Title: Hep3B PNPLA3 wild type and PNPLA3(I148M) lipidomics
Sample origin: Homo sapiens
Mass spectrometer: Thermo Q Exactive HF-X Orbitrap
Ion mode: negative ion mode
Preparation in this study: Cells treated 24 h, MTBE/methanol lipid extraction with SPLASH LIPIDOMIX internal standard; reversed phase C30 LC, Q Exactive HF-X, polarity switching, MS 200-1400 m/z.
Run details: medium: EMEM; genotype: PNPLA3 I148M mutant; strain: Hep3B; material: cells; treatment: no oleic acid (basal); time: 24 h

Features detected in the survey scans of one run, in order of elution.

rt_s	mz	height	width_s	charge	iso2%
624	966.470	8.8e4	11	-	-
624	730.581	8.0e4	12	-	-
624	878.580	7.8e4	18	-	-
624	683.611	7.4e4	5	-	-
624	744.596	6.4e4	10	-	-
624	743.634	5.9e4	15	-	-
624	482.335	5.9e4	14	-	-
625	727.601	1.8e5	12	-	-
625	474.286	8.7e4	11	-	-
625	841.629	7.4e4	12	-	-
625	495.478	5.5e4	11	-	-
625	701.617	5.6e4	11	-	-
626	951.522	2.6e5	8	1	-
626	508.473	1.4e5	6	-	-
626	1019.508	1.3e5	5	-	-
626	699.617	1.2e5	12	-	-
626	846.532	1.1e5	11	-	-
626	571.470	1.1e5	6	-	-
626	715.613	8.8e4	30	-	-
626	544.450	8.2e4	5	-	-
626	220.877	6.3e4	10	-	-
626	773.641	6.1e4	11	-	-
626	297.162	4.7e4	7	-	-
627	226.978	1.5e5	14	-	-
627	796.592	8.5e4	14	-	-
628	848.540	2.3e5	9	-	-
628	823.624	1.3e5	15	1	40
628	714.552	7.7e4	10	-	-
628	935.562	7.7e4	6	-	-
628	300.096	7.5e4	13	-	-
628	780.480	7.0e4	7	-	-
628	903.491	6.3e4	6	-	-
628	248.953	6.3e4	16	-	-
628	239.092	5.2e4	8	-	-
629	906.616	3.2e5	7	1	-
629	794.556	3.1e5	9	1	-
629	760.558	2.0e5	10	1	-
629	953.536	1.7e5	12	1	-
629	1094.684	1.7e5	9	1	-
629	856.532	1.1e5	10	-	-
629	778.525	9.0e4	7	-	-
629	909.507	8.9e4	10	-	-
629	212.910	6.9e4	10	-	-
629	861.588	4.0e4	9	-	-
630	271.016	8.2e4	12	-	-
630	233.930	4.6e4	10	-	-
631	297.153	7.2e4	5	-	-
631	745.552	5.1e4	3	-	-
633	727.645	1.8e5	20	-	-
633	720.497	8.7e4	5	-	-
633	869.535	8.2e4	21	-	-
633	910.510	6.3e4	7	-	-
634	714.504	1.8e5	20	-	-
634	939.523	1.6e5	5	-	-
634	831.528	1.4e5	11	1	-
635	1477.100	2.3e5	10	1	-
635	1574.099	1.7e5	4	1	-
635	1487.079	1.3e5	5	-	-
635	1503.113	1.2e5	12	-	-
635	747.417	9.7e4	4	-	-
636	878.527	2.4e5	10	-	-
636	862.549	1.4e5	15	-	-
636	1476.097	1.4e5	5	-	-
636	483.442	1.1e5	5	-	-
636	1491.107	9.0e4	5	-	-
637	742.635	1.9e5	7	-	-
637	743.595	1.4e5	23	-	-
637	818.496	8.7e4	8	-	-
637	1530.128	8.7e4	6	-	-
637	728.525	8.3e4	19	-	-
638	747.208	3.1e5	10	1	-
638	737.538	1.9e5	11	1	-
638	688.496	1.2e5	6	-	-
638	754.576	1.2e5	6	-	-
639	764.557	1.6e5	6	-	-
639	945.511	1.5e5	13	-	-
639	812.585	1.3e5	12	-	-
639	741.583	1.2e5	5	-	-
639	1586.107	1.1e5	10	1	-
640	772.515	2.8e5	14	-	-
640	214.512	2.3e5	38	-	-
640	732.626	1.4e5	6	-	-
640	1504.114	1.1e5	10	-	-
640	534.489	2.9e5	8	1	-
641	570.466	1.2e5	5	-	-
641	244.985	9.7e4	7	-	-
642	666.533	8.9e4	4	-	-
643	1553.127	2.9e5	8	1	50
643	481.332	2.5e5	17	1	-
644	1026.254	1.7e5	13	-	-
644	986.536	1.0e5	6	-	-
644	1621.112	8.0e4	7	1	-
645	843.593	1.6e5	4	1	-
645	597.486	1.1e5	5	-	-
645	210.884	8.3e4	12	-	-
645	796.590	5.3e4	3	-	-
645	223.028	5.0e4	9	-	-
646	816.655	1.5e5	10	-	-
646	1656.120	1.3e5	5	1	-
646	212.640	6.0e4	4	-	-
